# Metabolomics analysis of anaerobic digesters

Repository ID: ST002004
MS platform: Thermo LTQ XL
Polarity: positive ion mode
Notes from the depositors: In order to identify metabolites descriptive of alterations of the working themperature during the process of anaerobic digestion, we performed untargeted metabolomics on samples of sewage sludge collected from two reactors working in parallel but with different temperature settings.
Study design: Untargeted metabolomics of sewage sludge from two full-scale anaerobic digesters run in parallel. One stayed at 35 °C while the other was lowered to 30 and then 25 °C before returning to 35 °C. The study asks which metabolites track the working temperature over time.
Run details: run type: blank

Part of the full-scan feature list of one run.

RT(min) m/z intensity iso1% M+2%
8.71 60.044 3.4e5 2 -
8.71 268.097 1.2e4 - -
8.71 158.012 4.5e3 - -
8.74 526.430 9.5e3 - -
8.74 325.073 8.6e3 - -
8.74 202.180 7.0e3 - -
8.74 547.402 6.5e3 - -
8.75 452.394 7.9e3 - -
8.75 496.420 7.3e3 - -
8.75 424.363 7.0e3 - -
8.75 400.000 6.0e3 - -
8.75 199.039 5.6e3 - -
8.75 455.347 5.5e3 - -
8.77 81.988 1.3e4 - -
8.77 81.044 1.0e4 - -
8.77 105.042 8.3e3 - -
8.77 79.029 6.1e3 - -
8.77 111.092 4.9e3 - -
8.78 83.060 1.0e4 - -
8.78 384.025 8.2e3 - -
8.78 111.066 7.4e3 - -
8.78 372.347 6.1e3 - -
8.80 287.117 5.6e4 13 -
8.80 151.096 8.1e3 - -
8.80 95.024 6.6e3 - -
8.80 194.632 5.5e3 - -
8.81 105.042 5.6e3 - -
8.83 120.966 1.2e4 - -
8.83 109.076 1.0e4 - -
8.83 399.999 5.7e3 - -
8.86 64.015 2.0e5 - -
8.86 104.992 9.9e3 - -
8.86 512.415 6.2e3 - -
8.87 165.109 4.8e4 - -
8.87 286.107 4.5e3 - -
8.89 164.106 1.7e4 - -
8.89 104.739 4.8e3 - -
8.92 96.921 1.6e4 - -
8.92 286.121 7.4e3 - -
8.95 81.988 1.6e4 - -
8.95 192.141 1.5e4 - -
8.95 391.224 6.0e3 - -
8.95 496.419 5.6e3 - -
8.97 114.893 7.3e3 - -
8.97 266.157 5.1e3 - -
8.98 178.122 1.7e4 - -
8.98 114.892 1.3e4 - -
8.98 634.451 6.0e3 - -
8.98 397.294 5.7e3 - -
9.00 60.044 2.9e5 - -
9.01 114.091 1.5e4 - -
9.01 95.060 8.4e3 - -
9.03 263.178 4.5e3 - -
9.04 459.351 7.5e3 - -
9.04 288.117 6.5e3 - -
9.06 59.061 1.4e4 - -
9.06 325.073 1.0e4 - -
9.06 286.106 5.8e3 - -
9.07 325.069 5.5e3 - -
9.09 107.055 1.1e4 - -
9.09 378.321 1.0e4 - -
9.09 82.052 6.3e3 - -
9.09 286.122 5.4e3 - -
9.10 109.076 1.6e4 - -
9.10 247.210 9.7e3 - -
9.14 96.922 1.2e4 - -
9.14 326.067 9.2e3 - -
9.14 144.982 8.3e3 - -
9.14 83.060 6.8e3 - -
9.14 123.095 6.6e3 - -
9.15 96.921 1.5e4 - -
9.15 109.076 1.4e4 - -
9.17 159.124 7.3e3 - -
9.17 164.080 4.7e3 - -
9.17 194.631 4.6e3 - -
9.18 165.109 5.1e4 - -
9.18 202.180 4.9e3 - -
9.20 95.060 1.1e4 - -
9.20 268.102 7.8e3 - -
9.21 419.276 1.4e4 - -
9.21 268.097 1.1e4 - -
9.21 97.076 6.9e3 - -
9.21 452.394 4.9e3 - -
9.21 415.282 4.8e3 - -
9.23 81.988 1.6e4 - -
9.23 114.091 1.1e4 - -
9.24 118.086 9.4e4 - -
9.24 98.919 7.4e3 - -
9.24 95.024 6.4e3 - -
9.24 507.329 6.1e3 - -
9.26 164.116 7.3e3 - -
9.29 158.012 4.8e3 - -
9.30 177.142 4.7e3 - -
9.30 60.057 4.6e3 - -
9.33 164.106 1.9e4 - -
9.33 81.044 9.5e3 - -
9.33 266.157 4.8e3 - -
9.33 609.176 4.5e3 - -
9.35 165.113 1.1e5 - -
9.35 95.060 9.4e3 - -
9.35 146.093 8.9e3 - -
9.35 97.076 6.7e3 - -
9.35 164.171 5.2e3 - -
9.38 289.113 6.0e3 - -
9.38 202.180 5.6e3 - -
9.40 192.141 1.4e4 - -
9.40 455.347 1.0e4 - -
9.40 286.121 8.4e3 - -
9.40 111.066 5.8e3 - -
9.40 82.970 4.8e3 - -
9.40 194.631 4.7e3 - -
9.41 64.015 2.2e5 - -
9.41 81.988 1.5e4 - -
9.41 83.060 1.5e4 - -
9.41 172.152 6.5e3 - -
9.41 79.029 6.5e3 - -
9.43 117.113 9.3e4 - -
9.43 153.090 4.5e4 - -
9.43 104.992 1.8e4 - -
9.44 80.993 5.1e3 - -
9.49 96.921 1.3e4 - -
9.49 496.420 6.1e3 - -
9.50 60.044 3.1e5 - -
9.50 120.966 1.8e4 - -
9.50 512.415 6.8e3 - -
9.50 266.157 6.6e3 - -
9.52 111.091 5.5e3 - -
9.53 192.141 1.4e4 - -
9.53 590.425 1.2e4 - -
9.53 547.402 7.6e3 - -
9.53 275.277 7.0e3 - -
9.53 407.206 6.9e3 - -
9.55 60.044 3.1e5 - -
9.55 408.369 4.5e3 - -
9.57 326.067 9.5e3 - -
9.57 452.394 6.5e3 - -
9.58 79.989 3.1e5 - -
9.58 281.189 5.5e3 - -
9.61 60.044 3.1e5 - -
9.61 104.992 1.3e4 - -
9.61 139.914 8.3e3 - -
9.61 114.893 6.0e3 - -
9.61 217.104 5.5e3 - -
9.63 118.086 9.1e4 - -
9.63 170.128 1.1e4 - -
9.63 81.044 9.8e3 - -
9.63 178.125 8.5e3 - -
9.63 124.088 5.6e3 - -
9.64 286.108 8.6e3 - -
9.64 95.060 8.6e3 - -
9.64 151.096 6.5e3 - -
9.64 196.952 6.0e3 - -
9.66 60.044 3.2e5 - -
9.66 192.141 1.3e4 - -
9.66 177.142 5.7e3 - -
9.67 107.055 8.4e3 - -
9.67 512.415 5.9e3 - -
9.67 97.076 5.2e3 - -
9.69 165.109 5.5e4 7 -
9.70 166.106 3.8e4 - -
9.72 64.015 2.0e5 - -
9.72 120.966 1.5e4 - -
9.73 260.221 7.0e3 - -
9.73 267.172 6.6e3 - -
9.75 118.086 9.0e4 - -
9.75 165.109 4.9e4 - -
9.77 344.167 2.1e4 - -
9.77 158.153 5.2e3 - -
9.78 378.321 1.1e4 - -
9.78 60.057 7.2e3 - -
9.78 100.112 5.6e3 - -
9.80 358.367 1.1e4 - -
9.80 243.287 6.6e3 - -
9.80 399.999 6.3e3 - -
9.80 384.025 4.7e3 - -
9.81 60.044 3.2e5 - -
9.81 268.097 1.5e4 - -
9.81 111.066 6.7e3 - -
9.81 266.157 6.5e3 - -
9.81 158.996 6.1e3 - -
9.83 64.015 2.0e5 - -
9.83 73.076 8.1e3 - -
9.83 503.376 7.5e3 - -
9.83 512.415 5.3e3 - -
9.84 286.118 2.3e4 - -
9.84 96.921 1.5e4 - -
9.84 146.093 8.3e3 - -
9.84 199.039 7.2e3 - -
9.84 468.389 6.5e3 - -
9.84 59.053 5.2e3 - -
9.86 287.117 5.7e4 12 -
9.86 109.076 1.2e4 - -
9.86 247.209 9.7e3 - -
9.86 435.250 9.6e3 - -
9.86 87.091 5.6e3 - -
9.86 288.253 5.2e3 - -
9.87 64.015 2.2e5 - -
9.87 98.919 6.7e3 - -
9.87 267.171 6.3e3 - -
9.87 275.277 4.7e3 - -
